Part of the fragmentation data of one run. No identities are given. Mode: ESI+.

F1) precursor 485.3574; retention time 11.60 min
(160.0744; 6),(166.0489; 6),(221.1611; 6),(227.1022; 8),(261.1688; 6),(275.1917; 6),(321.2086; 14),(339.2195; 21),(357.2256; 6),(470.3236; 6),(482.3609; 9),(483.3416; 23),(483.3733; 18),(485.3550; 100)

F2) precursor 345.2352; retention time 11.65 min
(97.0697; 10),(109.0703; 10),(135.0790; 10),(199.0967; 10),(247.2374; 13),(265.1392; 10),(272.8496; 11),(321.2089; 72),(322.2140; 20),(327.1688; 9),(339.2205; 100),(340.2255; 25),(343.2163; 27),(345.2391; 21)

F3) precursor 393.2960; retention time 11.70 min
(119.0556; 7),(157.9815; 8),(159.1116; 8),(167.0430; 7),(173.0072; 7),(185.0111; 10),(201.0388; 7),(208.0978; 7),(277.0703; 7),(305.2403; 21),(325.2413; 8),(335.1660; 7),(347.2448; 8),(393.2953; 100)

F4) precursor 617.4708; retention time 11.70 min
(319.2234; 54),(320.2259; 21),(321.2377; 63),(337.2012; 13),(339.2151; 29),(357.2332; 17),(455.9865; 15),(475.9881; 14),(477.9859; 13),(540.0085; 32),(558.0134; 18),(614.4454; 31),(615.4536; 100),(617.4685; 64)

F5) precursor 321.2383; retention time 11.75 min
(97.0638; 42),(103.0533; 44),(111.0853; 63),(112.0754; 40),(123.0472; 40),(135.1170; 95),(149.1348; 65),(153.1274; 59),(167.1393; 38),(181.0583; 57),(182.1874; 40),(194.1167; 67),(223.2023; 40),(319.1948; 100)

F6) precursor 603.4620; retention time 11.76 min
(306.2330; 6),(319.1929; 48),(320.1975; 13),(321.2097; 85),(322.2140; 22),(323.2151; 9),(325.2208; 7),(337.2020; 60),(338.2084; 9),(339.2201; 100),(340.2217; 36),(351.2207; 7),(357.2316; 27),(547.2682; 7)

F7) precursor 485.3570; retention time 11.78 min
(145.1003; 10),(221.0638; 10),(254.1159; 10),(296.6963; 10),(315.1607; 11),(321.2117; 22),(339.2172; 26),(348.2248; 12),(357.2229; 14),(467.3480; 9),(482.3299; 18),(483.2774; 13),(483.3451; 70),(485.3571; 100)

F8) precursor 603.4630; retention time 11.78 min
(319.1931; 41),(320.1966; 7),(321.2100; 68),(322.2126; 17),(337.2027; 51),(338.2078; 14),(339.2190; 100),(340.2243; 21),(341.2214; 11),(355.2077; 7),(357.2320; 24),(600.7253; 9),(601.3963; 9),(601.4444; 8)

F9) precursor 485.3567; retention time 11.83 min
(165.1297; 9),(191.1667; 9),(227.1053; 14),(233.1159; 9),(239.0881; 12),(261.1819; 8),(263.1636; 11),(319.2584; 9),(320.2642; 10),(321.2050; 18),(339.2206; 21),(482.3329; 17),(483.3524; 32),(485.3570; 100)

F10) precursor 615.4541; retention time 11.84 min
(234.1441; 7),(265.0898; 6),(269.1598; 20),(316.2001; 6),(319.2222; 13),(321.2079; 8),(321.2386; 10),(334.1814; 8),(335.1870; 8),(337.2330; 13),(339.2189; 7),(355.2163; 7),(613.4429; 79),(615.4550; 100)

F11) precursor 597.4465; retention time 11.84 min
(115.0768; 17),(179.1444; 18),(180.1036; 16),(269.1369; 15),(319.1946; 31),(337.2036; 48),(345.1805; 17),(349.2708; 100),(350.2779; 15),(470.2627; 21),(581.3526; 14),(595.3417; 17),(595.4308; 24),(597.4455; 85)

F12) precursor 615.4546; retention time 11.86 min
(269.1644; 18),(318.2117; 7),(319.2187; 10),(321.2433; 9),(333.1790; 9),(335.1680; 12),(337.1938; 9),(337.2292; 7),(339.2223; 10),(353.2389; 8),(597.4437; 21),(612.4297; 7),(613.4387; 70),(615.4558; 100)

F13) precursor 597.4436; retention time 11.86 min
(95.0864; 15),(157.1221; 12),(179.1413; 14),(180.1012; 12),(300.2031; 11),(318.2119; 21),(319.1945; 15),(337.2040; 21),(345.1782; 22),(349.2738; 17),(470.2613; 19),(471.2661; 11),(595.4442; 22),(597.4433; 100)

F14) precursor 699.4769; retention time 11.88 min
(198.0700; 8),(272.2023; 8),(321.2401; 8),(339.2253; 8),(403.2844; 22),(404.2850; 14),(414.2526; 9),(415.2802; 9),(416.2000; 9),(477.2669; 11),(505.3391; 10),(659.2947; 8),(697.4855; 8),(699.4728; 100)

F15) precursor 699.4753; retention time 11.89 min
(308.2946; 8),(321.2386; 11),(336.1724; 11),(339.1435; 8),(357.2202; 7),(359.2238; 8),(400.2652; 8),(403.2807; 11),(405.2245; 7),(447.3018; 8),(449.2769; 9),(696.4872; 11),(697.4711; 12),(699.4726; 100)

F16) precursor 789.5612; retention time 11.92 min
(148.9759; 1),(149.1290; 1),(184.0732; 2),(201.1264; 2),(397.2734; 3),(413.2497; 1),(415.2767; 4),(416.2835; 3),(491.3680; 1),(786.1743; 1),(786.5134; 2),(787.5333; 4),(788.0188; 2),(789.5612; 100)

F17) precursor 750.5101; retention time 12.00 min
(115.0573; 17),(175.1289; 24),(201.1622; 20),(247.1718; 17),(321.2353; 28),(339.2671; 17),(357.2817; 68),(358.2740; 24),(391.1667; 17),(488.3131; 22),(733.5206; 21),(747.8113; 17),(748.4771; 18),(750.4995; 100)

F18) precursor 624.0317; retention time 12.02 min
(331.9518; 2),(393.9709; 4),(415.9716; 2),(455.9858; 4),(475.9908; 4),(477.9879; 6),(540.0047; 12),(558.0135; 5),(622.0288; 100),(624.0321; 3)

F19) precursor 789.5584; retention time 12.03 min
(133.0856; 9),(147.1089; 6),(177.1167; 10),(345.2483; 5),(357.2814; 6),(397.2762; 6),(485.3583; 14),(553.3440; 7),(563.3937; 5),(641.7018; 6),(786.5245; 7),(787.5455; 37),(788.0286; 11),(789.5627; 100)

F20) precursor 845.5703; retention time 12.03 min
(109.0641; 11),(117.0894; 17),(155.0981; 12),(165.0991; 12),(233.1773; 11),(416.2246; 11),(439.1933; 16),(446.2913; 13),(554.3698; 15),(640.3967; 11),(729.5008; 11),(842.5195; 15),(843.5627; 14),(845.5693; 100)

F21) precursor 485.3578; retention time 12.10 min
(183.0292; 10),(183.1208; 10),(184.9497; 14),(204.1056; 11),(229.0410; 11),(246.1903; 13),(257.2505; 10),(271.0774; 15),(321.2076; 28),(346.2481; 10),(389.2434; 10),(406.1759; 10),(483.3750; 26),(485.3542; 100)

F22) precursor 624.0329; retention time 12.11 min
(393.9671; 3),(455.9864; 3),(475.9918; 3),(477.9858; 5),(540.0050; 11),(541.0103; 2),(558.0159; 5),(622.0284; 100),(624.0320; 3)

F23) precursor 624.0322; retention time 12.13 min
(393.9702; 4),(413.9759; 3),(455.9859; 2),(475.9922; 4),(477.9889; 6),(540.0041; 12),(558.0139; 4),(622.0286; 100),(624.0314; 3)

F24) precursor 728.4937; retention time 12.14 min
(108.0849; 5),(117.0910; 8),(139.1202; 5),(167.1100; 5),(175.1341; 6),(175.1553; 6),(339.2126; 7),(355.2649; 7),(430.2935; 6),(432.2955; 5),(621.4149; 6),(679.4543; 5),(725.4776; 5),(728.4913; 100)

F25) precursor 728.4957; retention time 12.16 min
(157.1198; 5),(215.1708; 5),(314.2111; 4),(337.2785; 5),(345.2314; 6),(414.2897; 5),(425.2473; 5),(429.2935; 8),(430.2963; 6),(505.3358; 5),(725.3024; 4),(726.4826; 4),(726.8059; 4),(728.4940; 100)

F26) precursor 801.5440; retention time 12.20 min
(175.1284; 13),(233.1794; 10),(277.1866; 8),(311.1611; 8),(317.2126; 8),(343.2176; 10),(361.2274; 10),(445.1654; 9),(447.3010; 8),(538.5156; 14),(539.5174; 9),(782.4606; 9),(799.5673; 11),(801.5406; 100)

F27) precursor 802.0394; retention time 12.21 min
(165.0966; 14),(175.1340; 15),(177.0929; 11),(177.1114; 10),(180.1036; 11),(221.1349; 10),(403.2851; 11),(519.1577; 12),(538.5209; 14),(539.5293; 10),(551.9688; 11),(737.4446; 12),(799.5422; 22),(802.0352; 100)

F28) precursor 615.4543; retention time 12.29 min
(317.1901; 11),(318.2066; 18),(319.2308; 20),(321.2109; 13),(321.2381; 16),(333.2041; 14),(335.2187; 27),(336.2187; 16),(337.2325; 26),(338.2421; 14),(339.2437; 15),(340.2602; 10),(613.4398; 41),(615.4550; 100)

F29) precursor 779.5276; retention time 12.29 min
(319.1836; 6),(480.2677; 6),(480.3332; 7),(563.3297; 7),(571.8622; 9),(609.3975; 6),(651.4241; 6),(684.7959; 8),(696.0651; 6),(739.5591; 6),(763.5482; 7),(775.5373; 10),(777.5559; 6),(779.5275; 100)

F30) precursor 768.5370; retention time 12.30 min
(117.0885; 12),(321.2406; 14),(339.2604; 14),(357.2772; 100),(358.2790; 25),(359.2954; 12),(375.2285; 16),(389.2433; 15),(433.2748; 15),(469.3552; 20),(549.3619; 14),(765.5188; 21),(766.1708; 13),(766.8465; 18)

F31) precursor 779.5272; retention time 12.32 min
(59.8867; 6),(174.7909; 6),(233.1768; 6),(319.2133; 7),(353.2437; 6),(389.2557; 6),(505.3222; 7),(513.3272; 9),(776.5052; 10),(777.4761; 6),(777.5297; 10),(777.5453; 6),(777.5684; 9),(779.5261; 100)

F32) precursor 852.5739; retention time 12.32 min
(115.0763; 12),(117.0748; 6),(117.0963; 11),(175.1334; 8),(447.2949; 8),(560.2650; 7),(579.3823; 7),(630.3785; 7),(653.7310; 9),(687.2859; 7),(710.2133; 7),(840.5276; 10),(849.5787; 7),(852.5706; 100)

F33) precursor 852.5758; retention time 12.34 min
(108.0905; 6),(175.1295; 8),(291.7191; 7),(397.7290; 6),(439.2975; 6),(471.3378; 7),(505.3173; 6),(518.2953; 6),(579.3630; 6),(621.4163; 6),(666.4370; 6),(673.9591; 6),(828.1165; 6),(852.5732; 100)

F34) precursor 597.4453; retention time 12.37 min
(141.0322; 10),(166.0948; 14),(214.9985; 12),(219.1364; 22),(247.1235; 9),(316.2045; 13),(318.2114; 15),(470.2597; 17),(471.2675; 11),(577.5273; 10),(595.3397; 19),(595.4222; 25),(595.5476; 13),(597.4456; 100)

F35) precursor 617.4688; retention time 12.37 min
(271.9388; 10),(321.2371; 16),(337.2342; 34),(339.2102; 10),(339.2413; 19),(415.9737; 13),(455.9841; 10),(457.9765; 9),(475.9905; 13),(477.9883; 28),(540.0084; 51),(558.0127; 19),(615.4587; 53),(617.4709; 100)

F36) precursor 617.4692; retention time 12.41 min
(209.0322; 12),(321.2362; 19),(337.2309; 39),(339.2463; 15),(393.9619; 16),(413.9758; 23),(475.9871; 20),(477.9910; 14),(540.0033; 49),(558.0182; 20),(614.4470; 16),(615.0550; 12),(615.4531; 50),(617.4717; 100)

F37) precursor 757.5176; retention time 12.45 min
(117.0943; 3),(175.1343; 4),(302.2376; 2),(389.2491; 3),(429.2694; 3),(447.2832; 2),(469.8011; 2),(503.3125; 2),(603.4061; 2),(621.4047; 3),(622.4362; 4),(735.4838; 2),(755.5320; 3),(757.5144; 100)

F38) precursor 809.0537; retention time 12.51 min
(157.1009; 10),(175.1367; 8),(203.1212; 7),(301.1556; 7),(312.1718; 7),(450.8140; 8),(508.2500; 7),(552.5370; 19),(618.8939; 8),(663.4095; 9),(671.4095; 7),(806.5848; 8),(807.5352; 11),(809.0533; 100)

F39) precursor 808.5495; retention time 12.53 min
(115.0744; 8),(175.1315; 6),(177.1617; 5),(291.2225; 5),(299.1387; 5),(301.1576; 7),(389.2571; 7),(433.2597; 11),(552.5398; 6),(574.5019; 6),(781.4587; 6),(796.5298; 7),(806.4163; 5),(808.5500; 100)

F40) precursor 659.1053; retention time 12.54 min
(200.0666; 15),(321.1671; 12),(323.2408; 16),(336.1735; 13),(362.1772; 15),(382.2605; 13),(431.7925; 14),(465.2702; 18),(467.2811; 12),(543.3525; 12),(595.3587; 16),(656.4870; 13),(657.4684; 18),(659.0995; 100)

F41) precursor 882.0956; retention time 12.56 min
(109.0766; 6),(159.1453; 7),(175.1289; 8),(177.1034; 6),(308.1258; 8),(360.2103; 7),(361.1854; 6),(408.2602; 7),(621.4145; 10),(868.0114; 7),(878.5977; 8),(878.9166; 6),(879.6017; 7),(882.0994; 100)

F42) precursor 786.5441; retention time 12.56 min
(108.0862; 10),(117.0913; 12),(159.1368; 7),(175.1287; 7),(184.0731; 9),(251.2245; 6),(367.2701; 7),(397.7052; 5),(431.2466; 6),(439.7648; 5),(679.4366; 6),(703.3879; 6),(784.5289; 6),(786.5337; 100)

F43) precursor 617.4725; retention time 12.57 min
(321.2344; 24),(335.2183; 51),(336.2138; 18),(337.2300; 16),(339.2509; 41),(353.9500; 16),(393.9771; 33),(415.9734; 17),(475.9895; 29),(477.9871; 40),(540.0056; 100),(558.0190; 45),(615.4574; 53),(617.4760; 64)

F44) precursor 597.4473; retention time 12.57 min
(175.1319; 19),(177.1113; 17),(180.0976; 15),(247.1268; 17),(255.2116; 18),(316.1992; 19),(318.2175; 16),(331.2057; 16),(470.2695; 22),(471.2661; 14),(549.3578; 14),(595.3936; 62),(595.7315; 81),(597.4465; 100)

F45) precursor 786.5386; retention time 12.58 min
(108.0874; 4),(175.1351; 8),(184.0698; 6),(233.1686; 5),(277.1500; 4),(295.2103; 5),(347.1560; 4),(387.1750; 4),(483.2555; 4),(563.3702; 5),(564.3861; 5),(622.4340; 5),(783.5668; 6),(786.5342; 100)

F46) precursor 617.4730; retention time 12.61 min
(321.2343; 14),(322.2398; 13),(335.2165; 33),(336.2192; 12),(337.2302; 11),(339.2088; 10),(339.2508; 25),(455.9928; 13),(475.9933; 13),(477.9868; 18),(540.0034; 53),(558.0164; 14),(615.4532; 26),(617.4737; 100)

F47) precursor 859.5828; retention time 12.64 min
(100.0790; 4),(108.0850; 4),(117.0904; 4),(157.1020; 4),(179.1168; 4),(389.2454; 4),(536.2687; 5),(576.1390; 4),(610.8305; 4),(701.4891; 4),(737.4793; 4),(820.4606; 4),(825.5235; 4),(859.5816; 100)

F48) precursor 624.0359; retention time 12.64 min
(393.9691; 3),(413.9763; 2),(415.9720; 3),(455.9884; 4),(475.9931; 3),(477.9883; 6),(540.0051; 14),(558.0149; 4),(622.0295; 100),(624.0320; 2)

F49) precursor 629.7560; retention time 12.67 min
(108.0904; 22),(117.0908; 25),(136.9195; 12),(147.9744; 13),(157.1206; 17),(177.1178; 13),(186.1224; 20),(307.0870; 12),(333.2282; 12),(377.2058; 13),(505.3561; 12),(626.4026; 16),(627.3843; 12),(629.7527; 100)

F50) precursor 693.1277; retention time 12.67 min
(115.0737; 10),(175.1341; 21),(177.1110; 11),(355.2520; 10),(393.2898; 15),(395.2599; 24),(451.2517; 11),(495.3263; 10),(621.4156; 14),(690.1863; 19),(690.4500; 13),(690.5339; 12),(691.5255; 12),(693.1304; 100)

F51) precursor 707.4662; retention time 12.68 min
(157.1220; 15),(174.0655; 11),(184.0714; 10),(215.1007; 10),(334.1134; 10),(390.1963; 11),(451.3086; 10),(511.3056; 11),(549.8336; 12),(645.4446; 11),(656.0435; 13),(669.3980; 15),(670.4353; 12),(707.4595; 100)

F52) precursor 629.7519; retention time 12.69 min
(115.0744; 11),(175.0647; 9),(179.1194; 11),(303.2301; 11),(429.3066; 9),(445.2746; 12),(447.2968; 12),(493.2881; 16),(545.3741; 9),(563.3754; 10),(613.4204; 9),(627.4540; 15),(628.0924; 14),(629.7509; 100)

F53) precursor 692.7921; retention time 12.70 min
(145.1001; 13),(176.7911; 13),(331.2078; 12),(390.2540; 12),(393.2921; 20),(518.3320; 10),(524.5023; 14),(535.3361; 10),(547.4312; 12),(679.4471; 10),(689.4922; 13),(690.4774; 24),(690.5205; 12),(692.7899; 100)

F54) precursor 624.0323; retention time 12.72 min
(393.9702; 3),(455.9853; 2),(475.9915; 2),(477.9880; 5),(540.0039; 11),(541.0089; 2),(558.0166; 3),(622.0290; 100),(624.0352; 3)

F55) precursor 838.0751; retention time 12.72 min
(117.0893; 8),(291.2050; 6),(429.2873; 7),(569.2526; 7),(581.4398; 6),(724.6917; 6),(829.3549; 6),(834.5342; 11),(835.2108; 10),(835.5656; 10),(836.0386; 6),(836.2437; 9),(836.5220; 10),(838.0707; 100)

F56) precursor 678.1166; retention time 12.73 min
(117.0922; 11),(405.2422; 10),(407.2117; 13),(465.2755; 10),(488.4820; 11),(508.5151; 10),(523.3055; 15),(545.3556; 11),(556.3728; 10),(629.7546; 10),(675.4261; 21),(675.9401; 12),(676.0931; 13),(678.1108; 100)

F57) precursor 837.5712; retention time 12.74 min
(117.0896; 7),(203.1922; 3),(204.1550; 3),(233.1801; 4),(441.7247; 3),(447.2873; 3),(575.5266; 3),(622.4230; 4),(834.2053; 4),(834.5410; 6),(835.1650; 5),(835.2127; 5),(835.5699; 4),(837.5674; 100)

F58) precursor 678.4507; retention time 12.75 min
(115.0763; 11),(144.0809; 6),(175.1321; 10),(202.1212; 5),(235.1626; 6),(357.2795; 16),(405.2301; 6),(447.2851; 8),(488.4795; 6),(641.4249; 6),(675.6968; 8),(676.4612; 6),(676.7653; 6),(678.4484; 100)

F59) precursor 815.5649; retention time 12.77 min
(108.0855; 7),(115.0809; 6),(137.1070; 8),(175.1322; 9),(184.0698; 9),(332.6780; 5),(447.2920; 6),(552.5396; 7),(571.8622; 5),(682.7922; 5),(756.8138; 5),(770.0622; 5),(813.6155; 5),(815.5535; 100)

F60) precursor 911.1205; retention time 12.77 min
(115.0723; 6),(193.1104; 4),(230.1598; 4),(273.1918; 5),(397.2809; 4),(452.2900; 4),(505.3156; 4),(584.7073; 5),(625.2526; 4),(637.3956; 5),(733.4721; 4),(840.0377; 5),(908.6509; 6),(911.1228; 100)

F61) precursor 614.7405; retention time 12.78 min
(117.0929; 12),(177.1162; 25),(199.1135; 11),(221.1349; 11),(335.2159; 21),(339.2545; 14),(447.2998; 11),(505.3341; 11),(507.2725; 12),(545.3584; 12),(563.3701; 14),(609.7684; 12),(612.7256; 15),(614.7382; 100)

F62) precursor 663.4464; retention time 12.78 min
(109.1019; 9),(117.0950; 11),(135.1216; 10),(157.1210; 8),(215.1462; 9),(280.1600; 8),(347.2039; 8),(494.4919; 12),(505.3392; 7),(523.4659; 23),(524.4742; 8),(525.4698; 7),(622.0301; 9),(663.4409; 100)

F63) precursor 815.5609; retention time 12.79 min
(117.0899; 5),(157.1225; 3),(175.1330; 15),(184.0751; 5),(233.1771; 3),(244.1275; 4),(506.3326; 4),(552.5337; 3),(553.5347; 4),(606.9011; 5),(622.4191; 4),(756.1584; 4),(790.1912; 4),(815.5574; 100)

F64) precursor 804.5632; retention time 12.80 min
(115.0743; 48),(117.0907; 44),(157.1034; 43),(175.1303; 68),(233.1760; 65),(244.1607; 39),(255.1576; 45),(313.1868; 48),(389.2495; 63),(447.2934; 100),(505.3250; 76),(621.4081; 47),(679.4612; 61),(737.4897; 73)

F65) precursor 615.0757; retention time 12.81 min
(165.1042; 11),(175.1358; 14),(191.7769; 12),(211.1063; 12),(225.7937; 11),(313.1958; 16),(319.2213; 15),(337.2318; 13),(416.6917; 14),(449.2710; 12),(612.4563; 12),(613.3833; 17),(613.4360; 15),(615.0766; 100)

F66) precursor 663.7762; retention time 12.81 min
(133.0885; 13),(151.0830; 8),(175.1331; 8),(233.1726; 8),(349.2617; 7),(374.2330; 9),(389.2528; 7),(447.3111; 7),(510.6623; 8),(523.4687; 38),(524.4826; 11),(622.0276; 10),(661.4590; 8),(663.7703; 100)

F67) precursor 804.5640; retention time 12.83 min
(117.0914; 50),(175.1303; 67),(186.1251; 31),(233.1725; 47),(313.2003; 45),(389.2497; 100),(447.2893; 94),(505.3332; 88),(506.3320; 41),(563.3765; 70),(621.4173; 52),(679.4592; 55),(680.4588; 31),(737.4987; 44)

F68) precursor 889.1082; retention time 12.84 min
(115.0752; 7),(175.1343; 6),(186.1142; 5),(186.1332; 4),(477.2869; 6),(621.4031; 6),(651.4370; 6),(691.4519; 4),(737.7955; 5),(883.6027; 6),(885.5605; 5),(887.2552; 5),(887.5682; 8),(889.1043; 100)

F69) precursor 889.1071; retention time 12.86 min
(157.1216; 11),(174.1311; 6),(265.9510; 5),(277.2097; 6),(358.1736; 5),(375.2323; 5),(447.3554; 6),(719.1142; 5),(783.9476; 5),(835.4754; 5),(854.6422; 5),(887.2377; 6),(887.5739; 9),(889.1069; 100)

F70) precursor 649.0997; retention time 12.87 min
(108.0847; 9),(157.1202; 9),(175.1332; 6),(185.1210; 5),(251.1804; 5),(405.2367; 6),(406.2429; 5),(448.2823; 8),(474.2851; 6),(605.8873; 5),(635.4143; 5),(646.4229; 5),(647.4289; 7),(649.1000; 100)

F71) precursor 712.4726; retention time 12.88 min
(133.0845; 9),(149.1290; 6),(175.1291; 7),(302.2047; 7),(313.2078; 7),(331.1878; 7),(343.2292; 7),(447.2832; 8),(467.2939; 8),(671.4200; 7),(697.4257; 7),(709.4354; 6),(709.4816; 9),(712.4687; 100)

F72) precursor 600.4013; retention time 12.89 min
(149.0804; 11),(157.1231; 16),(165.1119; 10),(249.0747; 11),(279.2247; 15),(332.2245; 12),(505.3366; 17),(507.3263; 11),(547.3713; 14),(597.4592; 20),(598.3923; 14),(598.4636; 20),(598.8978; 16),(600.3976; 100)

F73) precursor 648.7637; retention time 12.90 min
(117.0924; 10),(158.1017; 7),(331.2072; 7),(380.2477; 8),(381.2333; 6),(389.2516; 7),(391.2296; 10),(409.7738; 7),(497.3260; 8),(505.3321; 14),(566.2839; 7),(621.4228; 8),(646.4294; 8),(648.7645; 100)

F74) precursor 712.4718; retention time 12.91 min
(215.1416; 6),(218.0736; 5),(227.1745; 6),(313.1887; 7),(322.2916; 6),(436.9400; 6),(505.3067; 8),(505.8213; 6),(535.5823; 6),(650.4507; 6),(661.4427; 7),(701.4470; 6),(709.5002; 9),(712.4711; 100)

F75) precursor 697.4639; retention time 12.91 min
(115.0775; 6),(117.0913; 7),(175.1326; 9),(315.1891; 7),(321.2324; 9),(323.2540; 9),(397.2788; 8),(465.2613; 7),(523.3264; 8),(679.4512; 7),(694.1164; 7),(694.5114; 15),(695.5090; 28),(697.4601; 100)

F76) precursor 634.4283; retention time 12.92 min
(108.0852; 9),(117.0927; 9),(157.1213; 10),(177.1096; 9),(186.1225; 14),(233.1678; 12),(391.2291; 11),(447.2818; 9),(448.2959; 8),(449.2809; 11),(505.3342; 13),(563.3731; 15),(632.0889; 9),(634.4203; 100)

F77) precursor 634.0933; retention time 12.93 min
(157.1023; 8),(175.1339; 7),(217.1138; 6),(233.1757; 7),(417.2631; 9),(490.3295; 7),(505.3361; 11),(550.3615; 6),(554.3700; 6),(621.4278; 6),(631.4139; 8),(631.4769; 7),(632.4119; 8),(634.0865; 100)

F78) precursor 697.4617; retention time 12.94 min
(133.0903; 7),(239.1499; 6),(295.1626; 6),(347.2043; 7),(349.1786; 13),(390.2689; 6),(505.3276; 11),(570.8538; 7),(606.7352; 7),(639.4022; 6),(682.4307; 6),(694.5128; 33),(695.5184; 51),(697.4651; 100)

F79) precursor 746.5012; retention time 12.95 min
(157.1196; 14),(166.0942; 17),(389.2638; 14),(476.2766; 10),(477.2761; 10),(483.3038; 11),(658.1557; 10),(666.7715; 10),(683.1200; 10),(727.4457; 10),(728.5135; 10),(743.1543; 10),(744.4494; 12),(746.4951; 100)

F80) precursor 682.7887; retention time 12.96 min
(117.0943; 9),(159.1193; 6),(175.1324; 6),(177.1114; 8),(233.1746; 6),(321.2431; 6),(345.2059; 8),(445.2740; 6),(447.2992; 11),(508.5060; 13),(523.3644; 6),(537.3079; 9),(680.1027; 6),(682.7853; 100)

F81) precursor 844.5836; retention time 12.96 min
(97.0666; 4),(115.0766; 9),(117.0916; 6),(173.1335; 4),(175.1335; 5),(176.1337; 5),(186.1290; 5),(236.1646; 6),(309.2170; 5),(505.3270; 6),(507.9899; 4),(621.4272; 4),(737.5040; 4),(844.5790; 100)

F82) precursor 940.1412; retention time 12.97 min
(131.0844; 8),(157.1198; 9),(180.8360; 5),(205.1486; 5),(366.2526; 5),(463.2844; 6),(737.5221; 6),(903.0884; 5),(923.5435; 5),(924.5659; 5),(936.9148; 5),(937.6161; 6),(938.6129; 9),(940.1412; 100)

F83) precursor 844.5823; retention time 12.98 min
(115.0756; 6),(117.0925; 4),(175.1332; 3),(186.1241; 7),(291.2082; 4),(331.2158; 4),(389.2537; 3),(505.3342; 4),(564.3708; 3),(621.4060; 4),(686.6722; 3),(737.4959; 5),(827.5504; 4),(844.5757; 100)

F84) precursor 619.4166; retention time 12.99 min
(290.9270; 7),(331.9519; 10),(391.9740; 6),(393.9711; 22),(413.9754; 14),(415.9717; 11),(455.9871; 16),(475.9889; 32),(477.9875; 38),(478.9835; 7),(540.0048; 100),(541.0060; 11),(558.0160; 42),(619.4094; 29)

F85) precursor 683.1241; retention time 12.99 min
(107.0860; 6),(117.0893; 6),(175.1286; 6),(177.1128; 7),(233.1739; 5),(305.1476; 6),(377.2165; 6),(405.3556; 8),(406.3446; 6),(435.2678; 5),(508.5044; 14),(527.3932; 5),(563.3708; 7),(683.1177; 100)

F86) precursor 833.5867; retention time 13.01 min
(117.0913; 88),(157.1189; 39),(175.1334; 76),(186.1260; 60),(233.1755; 55),(389.2488; 52),(447.2935; 100),(505.3259; 71),(506.3386; 40),(621.4132; 96),(679.4524; 78),(680.4608; 38),(737.5001; 37),(795.5276; 41)

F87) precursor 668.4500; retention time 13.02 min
(108.0870; 13),(157.1229; 11),(175.1368; 16),(309.2607; 13),(355.2620; 13),(389.2559; 9),(402.2587; 9),(435.2542; 11),(447.2963; 10),(493.3067; 11),(622.0270; 28),(623.0287; 10),(624.5314; 10),(668.4426; 100)

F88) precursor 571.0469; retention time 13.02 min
(164.9202; 8),(175.1330; 9),(196.1535; 9),(227.0862; 9),(231.0242; 8),(233.1131; 14),(323.6580; 9),(343.2625; 8),(375.2380; 12),(441.2606; 8),(447.2958; 9),(563.3724; 11),(568.7256; 8),(571.0503; 100)

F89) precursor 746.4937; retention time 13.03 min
(115.0787; 18),(389.2597; 10),(403.7492; 7),(438.2932; 9),(505.3218; 7),(525.9676; 7),(544.0027; 7),(553.3300; 7),(571.3676; 8),(665.4398; 9),(692.1120; 8),(721.7830; 9),(744.7359; 17),(746.4943; 100)

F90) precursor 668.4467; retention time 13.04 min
(97.0660; 7),(108.0854; 10),(117.0896; 7),(175.1309; 12),(177.1194; 8),(279.2303; 7),(319.2343; 7),(447.2932; 7),(545.3705; 6),(613.3972; 7),(621.4117; 9),(622.0303; 13),(623.3865; 6),(668.4442; 100)

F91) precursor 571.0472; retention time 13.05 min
(159.1193; 13),(205.0831; 13),(208.1267; 11),(357.2891; 12),(409.2572; 11),(423.2582; 11),(466.2148; 13),(505.3495; 23),(545.3957; 12),(547.7733; 11),(563.3687; 20),(565.7584; 12),(568.7084; 21),(571.0483; 100)

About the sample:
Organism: Homo sapiens
MS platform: maXis
Method: aqueous extract, maXis
Material: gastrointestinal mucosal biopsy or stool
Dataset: Human dataset
